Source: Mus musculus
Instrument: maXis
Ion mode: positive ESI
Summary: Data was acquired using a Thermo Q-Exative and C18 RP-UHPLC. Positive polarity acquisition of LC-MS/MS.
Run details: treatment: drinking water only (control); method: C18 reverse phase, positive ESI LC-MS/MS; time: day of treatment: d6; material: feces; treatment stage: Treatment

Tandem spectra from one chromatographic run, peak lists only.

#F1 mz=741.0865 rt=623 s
741.087 100
692.729 6
692.391 5
692.061 3
693.060 2
700.641 2
402.213 2
453.241 1
593.320 1
511.281 1
446.239 1
388.704 1
410.212 1
637.347 1

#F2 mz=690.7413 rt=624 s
447.242 100
687.385 88
389.210 78
359.181 71
505.286 71
687.048 70
117.078 69
563.316 67
475.754 67
446.238 66
417.218 59
475.256 58
533.290 57
679.396 54

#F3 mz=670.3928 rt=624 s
453.243 100
395.210 93
447.247 93
477.250 75
409.220 75
380.203 72
496.273 71
424.224 70
117.078 69
438.241 64
482.261 64
628.694 61
667.336 58
395.706 57

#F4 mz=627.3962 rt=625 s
447.261 100
505.299 89
409.238 85
389.227 80
621.373 63
438.258 60
467.274 53
563.337 53
175.118 47
380.220 42
331.184 42
371.214 40
622.380 39
117.083 37

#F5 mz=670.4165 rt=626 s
389.222 100
482.277 87
395.224 85
453.260 82
419.233 75
380.221 69
467.273 68
424.244 64
438.256 63
409.239 62
628.717 58
175.122 58
511.297 58
402.231 57

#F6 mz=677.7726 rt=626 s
677.772 100
424.259 2
447.279 1
453.279 1
389.234 1
505.317 1
395.239 1
621.398 1
438.772 1
419.248 1
506.321 1
549.341 1
117.086 1
629.069 1

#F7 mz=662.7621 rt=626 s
662.762 100
389.238 2
117.087 2
621.393 2
447.278 2
409.256 1
491.306 1
402.249 1
409.757 1
438.777 1
175.128 1
505.320 1
380.234 1
433.267 1

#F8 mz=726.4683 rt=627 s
726.468 100
678.103 3
677.436 3
678.438 3
677.769 3
157.118 1
505.313 1
424.260 1
438.271 1
419.255 1
563.349 1
117.089 1
504.316 1
723.471 1

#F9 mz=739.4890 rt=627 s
736.126 100
735.800 81
692.452 77
736.465 76
409.256 56
374.216 56
679.436 56
519.314 54
490.294 51
736.792 51
175.130 49
549.340 47
737.476 47
432.252 46

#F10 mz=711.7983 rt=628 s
711.799 100
663.099 6
663.441 5
662.772 5
467.294 2
175.130 2
710.200 2
692.787 2
663.772 2
380.237 2
351.212 2
562.356 2
678.678 2
403.245 2

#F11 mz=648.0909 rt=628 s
648.089 100
389.240 5
447.284 4
233.171 3
157.097 3
505.323 3
563.353 3
621.408 3
157.116 3
175.127 3
313.193 3
351.712 3
438.276 2
117.088 2

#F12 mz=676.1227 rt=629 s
389.241 100
482.303 98
380.234 94
419.254 93
621.399 90
447.282 78
331.202 72
424.259 71
651.416 69
395.236 68
505.320 65
629.077 64
510.312 60
563.368 60

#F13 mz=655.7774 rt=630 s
375.230 100
409.258 88
117.088 82
389.248 73
431.269 68
373.232 68
491.309 67
460.294 64
438.280 64
467.300 58
489.312 56
467.802 55
402.254 53
447.286 53

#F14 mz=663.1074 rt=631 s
663.108 100
433.267 1
460.294 1
389.245 1
402.252 1
380.241 1
409.259 1
621.411 1
331.204 1
505.326 1
438.279 1
491.312 1
467.303 1
375.228 1

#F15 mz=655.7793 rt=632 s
117.090 100
438.282 99
389.245 84
489.306 78
431.273 70
409.263 69
467.302 68
460.297 65
653.424 65
380.240 64
402.754 60
402.254 52
175.131 51
653.750 51

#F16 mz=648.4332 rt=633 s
648.433 100
645.669 5
447.286 2
621.409 2
389.243 2
505.326 2
380.239 2
409.260 2
645.915 1
438.282 1
496.324 1
467.801 1
331.204 1
409.761 1

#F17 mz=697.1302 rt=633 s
697.129 100
648.429 4
648.766 4
648.098 2
395.246 2
447.289 2
593.369 2
389.244 2
117.088 2
467.300 1
649.100 1
409.261 1
424.265 1
157.118 1

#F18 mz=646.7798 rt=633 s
389.246 100
409.260 96
563.370 94
447.287 94
467.301 83
438.280 77
505.328 73
380.238 72
621.411 68
438.780 62
448.292 48
313.194 47
351.223 43
117.089 41

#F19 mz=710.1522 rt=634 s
663.102 100
662.771 81
389.246 79
117.090 65
533.339 59
380.240 59
417.259 58
663.444 55
475.299 53
446.280 52
505.325 52
447.285 50
621.405 49
405.240 49

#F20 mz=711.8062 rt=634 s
711.807 100
475.295 1
504.320 1
447.288 1
417.256 1
388.237 1
389.246 1
446.283 1
637.406 1
467.305 1
663.438 1
233.170 1
405.239 1
438.284 1

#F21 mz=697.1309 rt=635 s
697.132 100
648.431 3
648.098 2
648.768 2
447.286 2
453.288 2
389.246 1
424.266 1
649.100 1
482.306 1
419.257 1
679.451 1
651.423 1
331.205 1

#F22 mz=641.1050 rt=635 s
447.286 100
389.247 95
409.261 76
467.303 74
438.282 71
380.243 65
496.323 64
438.781 60
496.824 55
505.324 50
467.801 48
621.409 48
117.089 47
380.744 45

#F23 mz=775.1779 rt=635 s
775.178 100
726.483 4
711.800 3
726.139 2
726.814 2
727.143 2
497.317 2
438.279 2
460.296 2
133.084 2
613.896 1
577.352 1
696.795 1
513.317 1

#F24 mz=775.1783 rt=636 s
775.179 100
726.810 3
726.473 3
697.130 2
447.285 2
726.146 2
403.246 2
186.120 2
696.804 2
577.366 2
351.216 2
157.127 2
711.805 2
682.783 2

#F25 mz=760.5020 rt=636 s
760.504 100
711.808 13
711.469 6
712.141 4
712.804 3
99.080 2
117.088 2
395.245 2
696.800 2
737.480 2
713.132 2
712.473 2
490.302 2
648.102 2

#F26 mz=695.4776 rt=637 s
648.430 100
648.096 81
648.765 72
447.287 65
389.245 40
419.258 39
693.196 35
693.447 35
621.408 34
453.286 33
563.367 29
424.768 29
438.283 28
467.304 27

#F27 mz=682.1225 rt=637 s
682.120 100
679.447 4
489.314 4
447.293 3
175.129 3
505.330 3
678.685 3
662.776 3
663.108 3
402.256 3
679.193 2
467.303 2
373.229 2
525.338 2

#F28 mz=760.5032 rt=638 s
760.505 100
711.475 4
712.143 4
711.805 3
696.801 2
461.278 2
648.100 1
490.307 1
409.259 1
432.265 1
697.125 1
239.146 1
737.475 1
525.332 1

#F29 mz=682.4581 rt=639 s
682.458 100
447.287 2
375.233 1
431.277 1
409.762 1
380.243 1
665.440 1
433.275 1
563.365 1
402.253 1
438.286 1
409.262 1
491.316 1
467.304 1

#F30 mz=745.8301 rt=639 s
745.831 100
697.135 6
697.466 6
696.797 4
505.323 2
697.799 2
409.260 2
439.269 2
698.141 2
388.237 2
115.074 2
117.089 2
197.114 2
475.303 1

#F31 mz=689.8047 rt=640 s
648.096 100
453.289 74
424.268 68
409.263 65
482.306 65
505.329 60
419.259 56
453.787 54
667.787 54
511.832 54
337.208 52
389.249 52
648.769 51
424.767 50

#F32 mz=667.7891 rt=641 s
667.789 100
389.252 4
108.084 4
648.106 4
438.283 3
648.441 3
447.294 3
648.774 3
496.833 3
380.246 3
505.327 3
186.124 3
563.379 2
621.417 2

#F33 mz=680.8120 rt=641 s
402.261 100
460.295 74
467.307 69
447.293 68
505.336 62
117.091 56
431.780 56
433.276 54
678.692 53
389.250 53
489.322 50
525.347 49
373.240 49
438.287 47

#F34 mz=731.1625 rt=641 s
731.162 100
682.463 10
682.799 6
683.126 4
682.131 4
447.293 3
518.344 2
417.268 2
375.243 2
711.503 2
380.253 2
158.964 2
431.781 2
197.115 2

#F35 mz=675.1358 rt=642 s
402.259 100
489.819 75
117.090 69
409.268 68
380.245 64
313.200 60
518.342 53
375.235 50
431.282 48
460.301 48
505.333 47
438.789 46
438.285 46
489.321 45

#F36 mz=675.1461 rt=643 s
489.327 100
460.310 96
431.282 94
389.257 85
447.298 83
373.243 78
409.275 77
117.092 72
433.285 69
402.265 68
467.814 66
375.240 66
671.709 64
491.331 61

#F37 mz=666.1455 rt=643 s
389.255 100
447.301 92
409.273 83
467.315 69
505.338 68
438.295 66
621.427 65
117.091 64
380.251 59
563.386 59
496.335 54
467.808 50
371.249 42
438.797 41

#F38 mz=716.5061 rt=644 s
716.506 100
667.808 14
667.471 9
668.141 9
668.474 6
540.366 6
696.820 4
681.962 4
389.259 3
175.136 3
361.228 3
682.474 3
117.096 3
115.076 2

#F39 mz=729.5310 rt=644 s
682.484 100
682.147 87
682.815 62
505.347 41
475.320 37
683.475 32
504.336 32
562.384 31
446.295 31
679.481 31
417.276 29
683.153 27
453.304 26
533.364 26

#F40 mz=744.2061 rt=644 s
740.843 100
381.247 87
497.333 80
380.257 70
410.263 66
741.176 64
313.206 63
439.289 61
613.414 60
740.517 59
391.247 56
447.304 55
679.482 49
584.400 49

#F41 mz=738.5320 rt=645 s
682.482 100
682.148 49
716.835 46
716.505 43
716.172 32
682.813 28
438.299 22
468.313 20
667.808 20
736.510 19
439.293 18
668.142 18
117.094 15
389.259 14

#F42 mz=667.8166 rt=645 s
667.817 100
380.260 2
389.266 2
409.284 2
467.327 2
447.311 1
438.303 1
554.395 1
505.355 1
496.350 1
563.401 1
409.786 1
351.241 1
621.445 1

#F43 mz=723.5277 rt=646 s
667.813 100
667.482 67
668.150 56
467.326 34
682.490 33
438.304 31
417.280 30
467.830 30
380.263 28
447.312 28
721.503 26
525.371 26
682.158 25
409.283 23

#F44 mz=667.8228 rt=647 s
667.823 100
447.316 2
505.360 2
409.287 2
438.309 1
467.331 1
563.404 1
621.451 1
496.354 1
389.270 1
409.787 1
380.263 1
438.810 1
313.214 1

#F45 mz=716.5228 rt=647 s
716.522 100
668.154 5
667.818 4
667.488 2
668.495 2
467.331 1
482.334 1
511.360 1
447.317 1
424.293 1
505.361 1
366.248 1
395.268 1
569.404 1

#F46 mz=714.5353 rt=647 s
667.820 100
667.489 74
668.154 68
668.493 27
467.330 16
453.314 13
366.245 13
447.313 12
563.401 11
424.294 11
621.442 11
438.309 11
477.333 10
409.286 9

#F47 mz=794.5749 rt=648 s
794.575 100
745.874 7
746.212 5
745.525 4
730.859 4
668.157 4
108.092 4
435.273 3
682.173 3
740.768 3
749.053 3
482.832 3
682.832 3
716.522 3

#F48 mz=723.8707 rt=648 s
667.820 100
667.485 87
668.157 50
475.323 31
351.244 30
682.158 30
533.871 29
447.315 29
446.306 27
504.343 27
380.264 25
668.487 24
417.286 23
117.097 22

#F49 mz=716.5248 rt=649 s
716.525 100
667.829 3
668.160 3
668.498 2
667.489 2
438.307 1
409.287 1
447.317 1
453.318 1
482.339 1
593.421 1
496.358 1
419.283 1
389.272 1

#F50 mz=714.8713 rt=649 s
667.489 100
667.824 83
668.159 67
668.494 35
447.318 33
424.298 23
419.282 21
395.274 21
409.286 20
438.312 19
511.363 19
709.502 19
496.353 18
621.448 18

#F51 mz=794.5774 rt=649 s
794.576 100
746.211 7
716.177 6
716.510 4
745.874 4
490.341 4
496.350 4
547.887 4
717.193 4
668.156 3
716.864 3
395.254 3
667.481 3
117.098 3

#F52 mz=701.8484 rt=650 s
701.847 100
682.500 5
175.143 4
409.288 4
563.406 4
438.311 4
682.163 4
496.353 3
460.317 3
505.359 3
683.175 3
682.835 3
467.328 3
682.432 3

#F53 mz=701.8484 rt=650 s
701.849 100
682.166 3
682.515 3
438.317 2
433.299 2
447.319 2
563.418 2
489.341 2
467.335 2
679.496 2
682.832 2
671.215 2
380.261 2
554.400 1

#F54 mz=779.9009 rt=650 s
779.901 100
731.200 9
731.534 6
667.487 5
731.865 3
730.867 3
716.530 3
381.260 3
667.820 3
299.192 3
565.384 3
716.190 2
504.342 2
377.233 2

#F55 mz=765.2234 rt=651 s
765.226 100
716.522 22
716.858 13
716.189 12
717.190 11
453.315 4
667.487 4
255.068 3
745.873 3
526.369 3
540.387 3
717.529 3
405.269 3
667.832 3

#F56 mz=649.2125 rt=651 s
649.211 100
503.353 15
533.399 14
343.241 14
374.253 12
87.046 12
569.424 12
548.878 11
519.371 11
481.326 11
175.045 11
582.872 10
646.192 10
584.880 10

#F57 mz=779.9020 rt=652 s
779.903 100
525.379 4
716.527 3
731.206 3
730.858 3
731.864 2
667.484 2
668.165 2
667.823 2
731.529 2
233.184 2
732.205 2
679.497 2
403.269 2

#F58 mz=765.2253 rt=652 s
765.226 100
716.528 13
716.858 12
716.187 9
717.517 6
717.195 5
526.367 3
667.826 3
255.164 2
562.397 2
453.320 2
540.386 2
668.156 2
505.355 2

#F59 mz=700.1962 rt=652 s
438.307 100
389.276 96
460.328 96
117.097 86
409.287 86
431.302 85
467.334 83
447.318 83
696.747 74
697.508 74
679.493 72
697.180 71
375.257 69
563.406 67

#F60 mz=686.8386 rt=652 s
686.837 100
667.823 13
668.155 12
667.488 11
447.315 7
679.499 4
389.273 4
409.286 4
683.171 4
561.399 4
671.492 3
496.356 3
467.339 3
683.516 3

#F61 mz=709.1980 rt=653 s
667.486 100
686.835 72
667.823 70
395.271 65
687.176 59
668.169 50
687.837 49
511.864 46
380.271 45
389.273 41
482.340 38
424.295 37
335.228 37
707.503 36

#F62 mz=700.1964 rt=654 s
431.809 100
431.302 95
607.439 82
489.345 81
491.350 77
447.320 71
696.996 69
438.813 67
665.477 67
409.785 66
505.364 66
518.374 65
460.327 64
696.753 64

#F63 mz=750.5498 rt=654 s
750.550 100
701.517 17
702.516 17
702.181 16
701.851 15
730.863 7
702.856 5
737.537 4
417.284 4
718.771 4
621.454 3
747.215 3
389.271 3
361.240 3

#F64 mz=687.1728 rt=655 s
687.173 100
685.487 3
667.485 3
679.493 2
117.097 2
438.312 2
409.785 2
668.166 2
467.335 2
380.271 2
175.145 2
563.414 2
621.452 2
667.820 2

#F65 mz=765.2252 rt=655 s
765.226 100
716.523 3
716.861 3
410.276 3
467.332 2
555.389 2
701.851 2
701.514 2
468.328 2
402.285 1
468.819 1
497.350 1
409.285 1
716.184 1

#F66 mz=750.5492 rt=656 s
750.549 100
701.849 7
702.180 7
701.513 6
702.514 3
702.844 2
409.296 2
133.094 2
447.314 2
718.775 1
342.232 1
496.357 1
453.315 1
563.399 1

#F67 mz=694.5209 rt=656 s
431.301 100
467.335 81
402.283 77
438.311 71
447.318 70
373.258 66
433.305 62
489.340 61
489.851 61
409.291 59
175.143 59
389.272 58
380.764 56
373.754 53

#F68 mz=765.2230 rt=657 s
765.223 100
716.518 3
438.312 2
716.193 2
468.320 2
417.283 2
439.296 2
447.314 2
497.347 2
505.353 2
460.322 1
679.489 1
701.838 1
410.289 1

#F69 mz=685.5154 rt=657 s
621.448 100
467.332 97
505.358 93
438.309 93
679.497 92
409.289 88
380.263 86
525.375 76
563.406 70
447.314 69
438.812 66
389.271 61
496.352 56
313.214 46

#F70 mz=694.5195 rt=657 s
496.354 100
467.334 91
489.345 85
447.317 83
373.257 69
409.287 69
438.307 67
402.275 65
117.097 62
460.325 53
505.363 51
402.780 51
380.268 51
375.256 49

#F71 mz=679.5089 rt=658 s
467.331 100
380.263 85
438.312 80
389.269 73
447.318 72
496.351 65
467.833 54
409.288 52
351.744 52
175.143 47
313.214 45
525.377 43
496.860 41
525.879 40

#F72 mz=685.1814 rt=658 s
409.283 100
467.329 90
679.492 87
447.315 86
505.358 85
438.308 80
389.269 79
563.404 70
380.261 63
621.449 57
438.806 54
371.256 48
351.243 47
175.141 44

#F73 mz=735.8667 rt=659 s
735.868 100
687.166 15
686.832 15
687.500 12
687.837 10
688.169 4
117.096 3
496.352 3
505.358 3
563.406 3
716.188 3
419.280 3
439.309 3
453.312 3

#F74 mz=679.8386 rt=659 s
409.285 100
380.265 95
438.310 75
447.314 68
467.330 61
467.833 58
496.352 57
409.787 55
563.402 55
186.134 54
389.271 53
351.240 51
525.376 49
233.187 41

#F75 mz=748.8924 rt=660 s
701.845 100
701.505 91
702.179 59
186.131 34
389.268 32
475.322 29
702.511 29
496.352 28
380.257 27
438.307 27
446.303 26
505.359 26
351.242 24
533.370 24

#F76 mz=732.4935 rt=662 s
687.167 100
686.834 89
687.502 59
687.836 41
688.170 15
438.307 14
447.314 14
482.335 13
424.294 12
419.282 12
453.313 11
477.323 10
467.329 10
424.796 9

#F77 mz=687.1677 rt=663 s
687.168 100
447.313 2
467.329 2
621.445 1
438.307 1
389.268 1
563.406 1
409.285 1
505.355 1
679.490 1
525.372 1
438.810 1
380.262 1
496.350 1

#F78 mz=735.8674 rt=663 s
735.868 100
687.498 7
687.165 6
686.829 4
733.257 2
687.835 2
453.309 2
496.355 2
477.320 2
117.096 1
540.382 1
409.285 1
482.337 1
679.492 1

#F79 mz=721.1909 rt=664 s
721.191 100
701.841 6
679.480 5
701.514 4
157.127 3
380.266 3
438.811 3
489.342 3
525.877 3
447.314 3
208.148 2
409.291 2
186.130 2
719.003 2

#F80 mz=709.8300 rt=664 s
686.832 100
687.166 94
687.500 82
687.836 40
706.849 28
688.166 19
706.517 18
707.747 16
706.181 15
707.182 14
707.507 10
688.506 9
380.267 6
409.276 6

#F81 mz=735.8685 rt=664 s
735.869 100
687.169 4
687.839 4
687.500 3
686.834 3
482.333 2
409.286 2
424.290 2
467.326 1
447.313 1
431.297 1
733.771 1
511.359 1
424.790 1

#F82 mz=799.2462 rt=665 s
799.244 100
750.547 18
687.496 7
750.203 7
686.833 7
750.877 6
687.830 6
751.218 6
736.208 6
735.528 6
735.862 5
117.097 5
467.328 5
687.174 4

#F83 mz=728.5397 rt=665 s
687.166 100
686.828 85
687.502 52
395.270 31
482.837 30
453.318 30
547.395 25
477.318 24
706.850 22
419.277 21
424.293 21
447.317 21
402.279 21
373.258 21

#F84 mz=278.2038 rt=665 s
191.094 100
179.094 70
105.073 67
205.111 48
117.075 44
218.118 38
233.141 35
192.100 33
155.095 30
204.104 30
278.205 29
178.085 28
129.076 24
203.099 23

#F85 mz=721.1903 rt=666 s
721.190 100
117.097 2
447.314 2
460.322 2
505.354 1
431.300 1
438.306 1
491.350 1
373.252 1
409.285 1
402.279 1
467.836 1
315.211 1
701.496 1

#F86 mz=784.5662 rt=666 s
784.566 100
735.863 19
736.198 18
735.533 14
736.530 10
737.189 5
447.307 4
687.162 4
686.830 4
504.355 4
313.216 4
736.883 3
765.881 3
496.351 3

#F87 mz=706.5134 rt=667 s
706.515 100
687.163 38
686.832 27
687.500 18
687.844 10
674.723 6
496.856 6
117.096 5
380.263 5
409.283 5
679.484 5
157.110 4
554.396 4
459.988 4

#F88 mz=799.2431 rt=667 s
799.244 100
721.505 7
687.161 7
461.807 6
351.738 5
519.350 5
750.540 5
701.513 5
460.828 5
686.835 5
706.524 5
706.840 5
737.532 5
381.266 4

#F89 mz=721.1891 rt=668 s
721.189 100
431.294 2
665.474 2
460.324 2
380.262 2
467.328 2
679.492 2
489.339 2
518.358 2
438.309 2
447.309 2
467.827 1
496.353 1
621.443 1

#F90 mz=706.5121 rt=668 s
706.513 100
686.829 11
687.161 9
687.496 6
117.095 4
447.312 4
389.264 3
687.835 3
467.330 3
438.308 3
612.442 3
175.141 2
674.985 2
563.400 2

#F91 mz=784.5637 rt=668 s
784.565 100
735.860 13
736.531 6
735.532 6
736.200 6
475.321 4
721.172 4
496.349 4
381.249 3
611.423 3
446.305 3
157.107 3
620.460 3
179.125 3
